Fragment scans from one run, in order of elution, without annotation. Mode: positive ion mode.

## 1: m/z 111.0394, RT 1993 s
[78.9994, 15]
[88.0046, 100]
[97.0098, 21]

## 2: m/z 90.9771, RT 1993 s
[63.0555, 4]
[65.0390, 8]
[73.0846, 100]
[84.9973, 4]
[90.9767, 4]

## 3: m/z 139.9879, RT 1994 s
[56.9654, 3]
[57.9354, 32]
[70.0655, 3]
[81.0449, 3]
[98.0714, 9]
[98.9615, 12]
[116.9719, 100]
[122.0710, 4]
[126.9673, 4]
[139.9878, 22]

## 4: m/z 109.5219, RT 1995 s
[69.0453, 9]
[72.9376, 4]
[74.9980, 3]
[77.9992, 51]
[82.0656, 3]
[86.0066, 4]
[87.0044, 100]
[90.9479, 3]
[96.0095, 3]
[98.0141, 4]

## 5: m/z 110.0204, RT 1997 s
[68.0499, 2]
[69.0453, 9]
[72.9376, 4]
[77.9992, 56]
[87.0044, 100]
[90.9480, 2]
[96.0097, 4]
[110.0202, 5]

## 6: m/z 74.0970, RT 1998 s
[56.0502, 41]
[57.0342, 18]
[57.0454, 6]
[57.0705, 1]
[70.0656, 1]
[74.0969, 100]

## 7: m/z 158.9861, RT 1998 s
[58.9611, 7]
[76.9334, 51]
[90.9769, 26]
[94.9438, 15]
[97.9916, 9]
[116.0020, 7]
[117.9595, 100]
[118.9675, 4]
[135.9700, 11]
[158.9857, 11]

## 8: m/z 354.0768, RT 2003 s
[62.9824, 18]
[104.0084, 11]
[104.9925, 23]
[132.9871, 87]
[146.0185, 11]
[216.0235, 14]
[226.0688, 11]
[244.0786, 41]
[336.0657, 26]
[354.0762, 100]

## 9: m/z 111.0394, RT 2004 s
[78.9994, 16]
[88.0046, 100]
[97.0098, 21]

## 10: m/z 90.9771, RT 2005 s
[65.0390, 23]
[69.8773, 4]
[71.0687, 9]
[73.0846, 100]

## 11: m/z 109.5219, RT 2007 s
[69.0452, 9]
[72.9376, 4]
[77.9992, 52]
[82.0655, 4]
[86.0066, 3]
[87.0044, 100]
[89.0085, 3]
[90.9482, 3]
[96.0095, 5]
[98.0139, 3]

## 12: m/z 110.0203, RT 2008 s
[68.0499, 2]
[69.0452, 9]
[72.9375, 4]
[77.9992, 56]
[87.0044, 100]
[90.9480, 3]
[96.0095, 5]
[98.0138, 2]
[99.0135, 2]
[110.0201, 5]

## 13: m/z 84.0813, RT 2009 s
[55.0549, 2]
[56.0502, 24]
[57.0535, 1]
[67.0548, 2]
[82.0655, 1]
[84.0812, 100]

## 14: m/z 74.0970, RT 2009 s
[56.0502, 40]
[57.0342, 16]
[57.0454, 5]
[57.0705, 1]
[70.0656, 1]
[74.0969, 100]

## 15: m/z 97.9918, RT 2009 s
[54.0345, 2]
[55.0548, 2]
[56.0501, 8]
[56.9655, 100]
[57.0453, 11]
[70.0657, 24]
[80.0499, 4]
[81.0451, 7]

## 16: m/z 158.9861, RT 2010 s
[58.9611, 8]
[76.9334, 57]
[90.9770, 31]
[94.9438, 12]
[97.9916, 10]
[116.0018, 7]
[117.9595, 100]
[118.9672, 3]
[135.9699, 12]
[158.9859, 12]

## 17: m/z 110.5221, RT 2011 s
[69.0452, 2]
[77.9992, 13]
[78.9993, 13]
[87.0044, 23]
[88.0046, 100]
[97.0098, 20]

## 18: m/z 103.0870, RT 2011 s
[56.9655, 30]
[58.0658, 4]
[58.9615, 4]
[59.0610, 100]
[60.0450, 5]
[70.0131, 2]
[75.1002, 2]
[79.0184, 8]
[85.0845, 2]
[86.0605, 8]

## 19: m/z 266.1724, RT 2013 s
[64.9781, 5]
[67.0547, 4]
[70.0743, 3]
[134.0330, 5]
[136.0612, 3]
[137.1685, 3]
[243.0529, 4]
[243.0907, 4]
[254.0548, 4]
[266.1725, 100]

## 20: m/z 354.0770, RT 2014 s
[62.9824, 13]
[104.0086, 8]
[104.9925, 21]
[132.9871, 82]
[146.0184, 10]
[216.0244, 13]
[226.0681, 10]
[244.0788, 38]
[336.0654, 22]
[354.0761, 100]

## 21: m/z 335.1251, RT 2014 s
[62.9822, 8]
[64.9779, 9]
[121.0289, 4]
[208.9551, 4]
[258.7501, 4]
[266.8985, 6]
[335.1232, 100]

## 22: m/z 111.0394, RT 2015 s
[78.9993, 15]
[88.0046, 100]
[97.0097, 19]

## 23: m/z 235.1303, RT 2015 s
[56.9654, 8]
[57.0705, 5]
[58.9611, 6]
[62.9824, 5]
[64.9781, 5]
[90.9768, 5]
[170.9254, 6]
[171.0335, 5]
[211.9508, 8]
[235.1302, 100]

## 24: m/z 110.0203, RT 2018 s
[68.0500, 3]
[69.0452, 10]
[72.9376, 4]
[77.9992, 52]
[83.0608, 2]
[87.0044, 100]
[90.9482, 4]
[96.0097, 4]
[110.0203, 4]

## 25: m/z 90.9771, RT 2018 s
[65.0392, 18]
[71.0545, 8]
[73.0846, 100]

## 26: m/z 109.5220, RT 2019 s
[69.0452, 8]
[72.9376, 4]
[74.9980, 3]
[77.9992, 53]
[82.0654, 3]
[86.0067, 3]
[87.0044, 100]
[89.0085, 3]
[90.9483, 3]
[98.0137, 5]

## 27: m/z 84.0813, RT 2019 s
[55.0549, 2]
[56.0502, 23]
[57.0534, 1]
[67.0549, 2]
[84.0812, 100]

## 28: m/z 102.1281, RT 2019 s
[56.9655, 100]
[58.0657, 5]
[60.0450, 5]
[60.0815, 7]
[61.0079, 5]
[70.0131, 41]
[72.0813, 5]
[74.0969, 9]
[79.0183, 47]
[102.1280, 43]

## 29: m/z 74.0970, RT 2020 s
[56.0501, 41]
[57.0341, 16]
[57.0454, 5]
[57.0705, 1]
[74.0969, 100]

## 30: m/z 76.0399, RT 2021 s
[58.0294, 13]
[58.0658, 100]
[59.0372, 81]
[76.0397, 85]

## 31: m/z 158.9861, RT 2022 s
[58.9611, 9]
[76.9334, 52]
[90.9769, 30]
[94.9438, 13]
[97.9915, 11]
[116.0019, 8]
[117.9595, 100]
[118.9675, 4]
[135.9700, 12]
[158.9859, 10]

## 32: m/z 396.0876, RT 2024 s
[62.9823, 19]
[104.0084, 14]
[104.9924, 39]
[132.9871, 11]
[144.0394, 9]
[172.0337, 8]
[216.0238, 39]
[286.0892, 5]
[336.0655, 100]
[396.0864, 46]

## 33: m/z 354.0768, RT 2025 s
[62.9824, 17]
[104.0085, 13]
[104.9925, 24]
[132.9871, 88]
[146.0186, 12]
[216.0238, 16]
[226.0673, 9]
[244.0781, 30]
[336.0654, 24]
[354.0762, 100]

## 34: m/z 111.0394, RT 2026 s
[78.9994, 17]
[88.0046, 100]
[97.0098, 21]

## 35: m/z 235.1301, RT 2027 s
[56.9656, 9]
[57.0706, 7]
[64.9779, 7]
[81.0705, 7]
[95.0853, 5]
[170.9248, 9]
[189.0432, 8]
[193.9416, 7]
[211.9509, 6]
[235.1303, 100]

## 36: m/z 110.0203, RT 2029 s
[69.0452, 8]
[72.9375, 3]
[74.9981, 2]
[77.9992, 57]
[87.0043, 100]
[90.9480, 3]
[96.0097, 4]
[110.0201, 4]

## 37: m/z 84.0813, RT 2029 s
[55.0549, 2]
[56.0501, 24]
[57.0536, 2]
[57.0704, 1]
[67.0548, 2]
[84.0811, 100]

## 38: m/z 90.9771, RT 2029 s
[53.9019, 3]
[65.0391, 16]
[73.0846, 100]

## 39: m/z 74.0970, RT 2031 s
[56.0501, 43]
[57.0341, 16]
[57.0453, 5]
[57.0704, 1]
[70.0656, 1]
[74.0969, 100]

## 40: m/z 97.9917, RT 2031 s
[55.0548, 3]
[56.0502, 9]
[56.9654, 100]
[57.0455, 11]
[70.0292, 2]
[70.0657, 22]
[80.0497, 4]
[81.0452, 8]

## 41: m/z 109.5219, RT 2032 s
[69.0452, 11]
[72.9375, 4]
[74.9981, 3]
[77.9992, 55]
[82.0656, 4]
[86.0067, 3]
[87.0044, 100]
[90.9480, 2]
[96.0095, 4]
[98.0138, 4]

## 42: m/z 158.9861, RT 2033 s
[58.9610, 6]
[76.9334, 50]
[90.9769, 25]
[94.9437, 14]
[97.9915, 11]
[116.0019, 8]
[117.9595, 100]
[134.0121, 3]
[135.9699, 14]
[158.9859, 12]

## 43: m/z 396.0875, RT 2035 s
[62.9824, 23]
[104.0085, 14]
[104.9924, 35]
[132.9870, 14]
[144.0391, 11]
[172.0340, 8]
[216.0238, 45]
[286.0889, 5]
[336.0655, 100]
[396.0867, 61]

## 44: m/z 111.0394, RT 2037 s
[78.9994, 14]
[88.0046, 100]
[97.0098, 20]

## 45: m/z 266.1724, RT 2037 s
[52.0196, 3]
[64.9779, 3]
[134.0321, 6]
[142.9634, 3]
[178.9690, 3]
[243.0526, 3]
[266.1721, 100]

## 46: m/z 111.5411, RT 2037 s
[69.0453, 5]
[70.0655, 3]
[78.9994, 15]
[79.9971, 12]
[88.0046, 100]
[89.0023, 92]
[95.0242, 11]
[97.0098, 20]
[98.0075, 20]
[100.0148, 3]

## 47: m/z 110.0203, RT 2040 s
[69.0452, 10]
[72.9375, 4]
[77.9992, 56]
[87.0043, 100]
[90.9479, 3]
[96.0096, 4]
[99.0132, 2]
[110.0202, 3]

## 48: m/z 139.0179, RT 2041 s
[56.9655, 100]
[69.0455, 3]
[70.0657, 4]
[70.0812, 20]
[83.0493, 4]
[93.0703, 3]
[97.9917, 14]
[121.0397, 28]
[121.0760, 12]
[122.0600, 3]

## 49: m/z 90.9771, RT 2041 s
[65.0390, 18]
[71.0536, 6]
[71.0568, 7]
[71.0688, 5]
[73.0846, 100]

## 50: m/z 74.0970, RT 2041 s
[56.0502, 42]
[57.0342, 16]
[57.0454, 6]
[57.0704, 1]
[70.0656, 1]
[74.0969, 100]

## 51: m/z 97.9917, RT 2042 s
[56.0501, 8]
[56.9654, 100]
[57.0455, 8]
[70.0656, 22]
[80.0498, 2]
[81.0452, 9]

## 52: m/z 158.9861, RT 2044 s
[58.9611, 10]
[76.9334, 53]
[90.9769, 31]
[94.9438, 13]
[97.9915, 14]
[116.0019, 9]
[117.9595, 100]
[118.9674, 4]
[135.9700, 13]
[158.9858, 10]

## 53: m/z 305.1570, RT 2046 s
[64.9780, 13]
[113.0597, 12]
[114.0632, 3]
[164.9201, 3]
[168.9352, 2]
[202.0301, 2]
[216.1302, 2]
[236.9216, 2]
[305.1568, 100]

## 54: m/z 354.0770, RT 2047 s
[62.9823, 14]
[104.0082, 10]
[104.9923, 23]
[132.9870, 85]
[146.0188, 9]
[216.0234, 14]
[226.0676, 8]
[244.0784, 35]
[336.0654, 26]
[354.0761, 100]

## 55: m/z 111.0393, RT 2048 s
[78.9994, 16]
[88.0046, 100]
[97.0098, 22]
[100.0141, 2]

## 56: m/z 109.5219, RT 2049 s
[69.0453, 11]
[72.9374, 5]
[74.9980, 2]
[77.9992, 54]
[82.0655, 3]
[86.0067, 4]
[87.0044, 100]
[90.9479, 3]
[96.0096, 5]
[98.0139, 4]

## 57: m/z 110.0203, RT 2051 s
[69.0453, 8]
[72.9374, 3]
[77.9992, 54]
[87.0044, 100]
[90.9479, 3]
[96.0094, 4]
[110.0202, 4]

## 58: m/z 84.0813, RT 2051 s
[55.0549, 1]
[56.0501, 23]
[57.0534, 1]
[67.0548, 2]
[69.0579, 1]
[82.0656, 1]
[84.0811, 100]

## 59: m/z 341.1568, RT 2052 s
[62.9823, 2]
[64.9779, 3]
[148.1042, 1]
[195.0629, 1]
[213.0735, 11]
[237.1081, 12]
[240.8412, 1]
[273.1805, 1]
[299.1095, 8]
[341.1562, 100]

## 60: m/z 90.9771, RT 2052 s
[62.0932, 4]
[65.0391, 24]
[72.9788, 4]
[73.0845, 100]

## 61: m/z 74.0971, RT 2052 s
[56.0502, 44]
[57.0342, 17]
[57.0454, 5]
[57.0706, 1]
[70.0657, 1]
[74.0969, 100]

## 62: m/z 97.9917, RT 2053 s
[55.0549, 2]
[56.0501, 8]
[56.9654, 100]
[57.0454, 11]
[70.0657, 21]
[80.0499, 4]
[81.0450, 5]

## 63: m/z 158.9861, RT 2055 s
[58.9611, 9]
[76.9334, 56]
[90.9769, 32]
[94.9438, 13]
[97.9916, 12]
[116.0019, 9]
[117.9595, 100]
[134.0122, 4]
[135.9700, 12]
[158.9857, 11]

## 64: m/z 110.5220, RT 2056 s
[69.0452, 4]
[77.9992, 13]
[78.9993, 14]
[87.0044, 22]
[88.0045, 100]
[97.0098, 19]

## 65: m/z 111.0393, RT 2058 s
[78.9993, 17]
[88.0045, 100]
[97.0098, 20]

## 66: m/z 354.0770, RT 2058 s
[62.9824, 12]
[104.0085, 8]
[104.9925, 18]
[132.9871, 81]
[146.0191, 7]
[216.0244, 10]
[226.0681, 8]
[244.0783, 33]
[336.0656, 24]
[354.0762, 100]

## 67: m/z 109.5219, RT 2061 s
[69.0452, 8]
[72.9373, 4]
[74.9980, 2]
[77.9992, 59]
[82.0654, 3]
[86.0066, 3]
[87.0044, 100]
[90.9478, 3]
[96.0095, 5]
[98.0138, 5]

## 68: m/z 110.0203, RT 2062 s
[69.0452, 8]
[72.9376, 4]
[77.9992, 50]
[82.0655, 2]
[87.0044, 100]
[90.9481, 2]
[96.0094, 3]
[99.0139, 2]
[110.0201, 4]

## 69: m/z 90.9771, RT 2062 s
[51.0354, 6]
[58.0662, 5]
[65.0392, 23]
[71.0522, 8]
[73.0846, 100]

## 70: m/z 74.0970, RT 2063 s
[56.0502, 41]
[57.0342, 16]
[57.0454, 5]
[57.0705, 1]
[70.0657, 1]
[70.0810, 1]
[74.0969, 100]

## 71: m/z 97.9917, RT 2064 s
[53.0392, 2]
[55.0549, 4]
[56.0501, 6]
[56.9654, 100]
[57.0453, 9]
[70.0656, 19]
[80.0498, 4]
[81.0450, 6]

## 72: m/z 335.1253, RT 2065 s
[64.9780, 12]
[93.0701, 5]
[193.0426, 6]
[263.2686, 6]
[275.0941, 9]
[335.1235, 100]

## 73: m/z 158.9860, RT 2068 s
[58.9611, 10]
[76.9334, 52]
[90.9769, 25]
[94.9437, 13]
[97.9915, 13]
[116.0019, 10]
[117.9595, 100]
[135.9699, 11]
[136.0078, 3]
[158.9857, 11]

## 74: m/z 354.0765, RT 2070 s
[62.9823, 18]
[104.0085, 11]
[104.9925, 27]
[132.9871, 97]
[146.0185, 10]
[216.0241, 14]
[226.0678, 11]
[244.0786, 38]
[336.0650, 26]
[354.0761, 100]

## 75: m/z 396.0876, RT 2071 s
[62.9823, 19]
[104.0085, 14]
[104.9925, 41]
[132.9870, 10]
[144.0394, 9]
[172.0337, 9]
[216.0240, 37]
[286.0895, 7]
[336.0655, 100]
[396.0860, 58]

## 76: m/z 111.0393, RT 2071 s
[78.9993, 14]
[88.0045, 100]
[97.0097, 22]

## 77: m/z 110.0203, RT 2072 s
[68.9938, 3]
[69.0452, 9]
[72.9374, 4]
[77.9992, 56]
[87.0043, 100]
[90.9480, 4]
[96.0094, 4]
[110.0201, 6]

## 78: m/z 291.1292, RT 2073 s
[56.9655, 1]
[62.9822, 2]
[64.9780, 2]
[84.9602, 1]
[108.0125, 2]
[183.0354, 2]
[185.0516, 2]
[261.0812, 5]
[275.0977, 1]
[291.1284, 100]

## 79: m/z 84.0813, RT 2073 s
[55.0549, 2]
[56.0501, 24]
[57.0535, 2]
[67.0547, 2]
[82.0656, 1]
[84.0811, 100]

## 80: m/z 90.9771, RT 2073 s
[53.9176, 4]
[65.0390, 15]
[73.0845, 100]

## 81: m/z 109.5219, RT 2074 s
[69.0452, 7]
[72.9376, 4]
[74.9980, 3]
[77.0016, 3]
[77.9992, 51]
[86.0067, 3]
[87.0043, 100]
[90.9479, 3]
[96.0097, 3]
[98.0139, 4]

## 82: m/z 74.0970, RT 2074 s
[56.0501, 40]
[57.0341, 16]
[57.0453, 5]
[57.0706, 1]
[74.0968, 100]

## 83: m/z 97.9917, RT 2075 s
[55.0183, 2]
[56.0501, 9]
[56.9654, 100]
[57.0453, 8]
[70.0656, 22]
[80.0498, 4]
[81.0450, 6]

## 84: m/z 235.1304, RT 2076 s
[56.9655, 8]
[64.9780, 13]
[95.0857, 8]
[159.0139, 5]
[170.9254, 8]
[188.9362, 6]
[189.0428, 7]
[193.9420, 6]
[211.9523, 6]
[235.1295, 100]

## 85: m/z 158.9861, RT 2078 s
[58.9611, 10]
[76.9334, 51]
[90.9769, 26]
[94.9438, 13]
[97.9916, 13]
[116.0019, 7]
[117.9595, 100]
[135.9699, 11]
[136.0079, 4]
[158.9859, 12]

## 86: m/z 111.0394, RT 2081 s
[78.9993, 17]
[88.0046, 100]
[97.0098, 20]

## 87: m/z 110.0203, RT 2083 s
[69.0452, 10]
[72.9375, 4]
[77.9992, 48]
[87.0044, 100]
[90.9480, 4]
[96.0097, 5]
[99.0136, 2]
[110.0200, 4]

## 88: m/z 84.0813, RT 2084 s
[55.0549, 2]
[56.0502, 24]
[57.0536, 1]
[67.0548, 2]
[82.0656, 1]
[84.0812, 100]

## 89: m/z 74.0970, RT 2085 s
[56.0501, 42]
[57.0342, 18]
[57.0454, 5]
[57.0706, 2]
[70.0655, 1]
[74.0969, 100]

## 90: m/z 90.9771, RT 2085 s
[56.9653, 4]
[65.0392, 22]
[71.0541, 7]
[73.0846, 100]
[90.9772, 5]

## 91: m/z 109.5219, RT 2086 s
[69.0452, 9]
[72.9376, 4]
[74.9980, 3]
[77.9992, 55]
[86.0067, 4]
[87.0044, 100]
[89.0086, 3]
[90.9480, 3]
[96.0095, 5]
[98.0137, 4]

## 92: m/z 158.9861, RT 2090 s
[58.9610, 9]
[76.9334, 55]
[90.9769, 27]
[94.9438, 13]
[97.9916, 12]
[116.0020, 10]
[117.9595, 100]
[118.9675, 4]
[135.9700, 12]
[158.9859, 10]

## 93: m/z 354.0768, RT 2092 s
[62.9823, 16]
[104.0085, 9]
[104.9924, 24]
[132.9871, 93]
[146.0188, 12]
[216.0237, 13]
[226.0692, 8]
[244.0785, 45]
[336.0649, 29]
[354.0761, 100]

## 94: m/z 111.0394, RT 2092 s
[57.9353, 2]
[78.9994, 17]
[88.0046, 100]
[97.0098, 21]
[100.0149, 2]

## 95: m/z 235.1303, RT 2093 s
[56.9654, 9]
[57.0703, 7]
[64.9778, 15]
[81.0701, 7]
[119.0852, 5]
[171.0326, 5]
[189.0429, 6]
[193.9414, 7]
[211.9521, 14]
[235.1306, 100]

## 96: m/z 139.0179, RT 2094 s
[56.9654, 100]
[97.0761, 3]
[97.9916, 16]
[98.0714, 3]
[111.0549, 3]
[111.0910, 3]
[113.9641, 3]
[116.0021, 4]
[121.0397, 25]
[121.0761, 12]

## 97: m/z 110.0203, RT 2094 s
[69.0452, 8]
[72.9376, 4]
[77.9992, 57]
[87.0044, 100]
[90.9482, 4]
[96.0095, 4]
[110.0199, 5]

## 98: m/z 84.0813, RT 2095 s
[55.0549, 2]
[56.0501, 24]
[57.0536, 1]
[67.0547, 2]
[82.0654, 1]
[84.0811, 100]

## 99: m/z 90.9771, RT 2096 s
[65.0390, 12]
[68.9925, 5]
[73.0846, 100]

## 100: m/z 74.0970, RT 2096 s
[56.0501, 40]
[57.0341, 17]
[57.0453, 5]
[57.0704, 1]
[74.0969, 100]

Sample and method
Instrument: Q Exactive Plus
Sample: run type: blank
Dataset: acute stage Chagas disease carnitine treatment, large intestine (negative mode)
Accession: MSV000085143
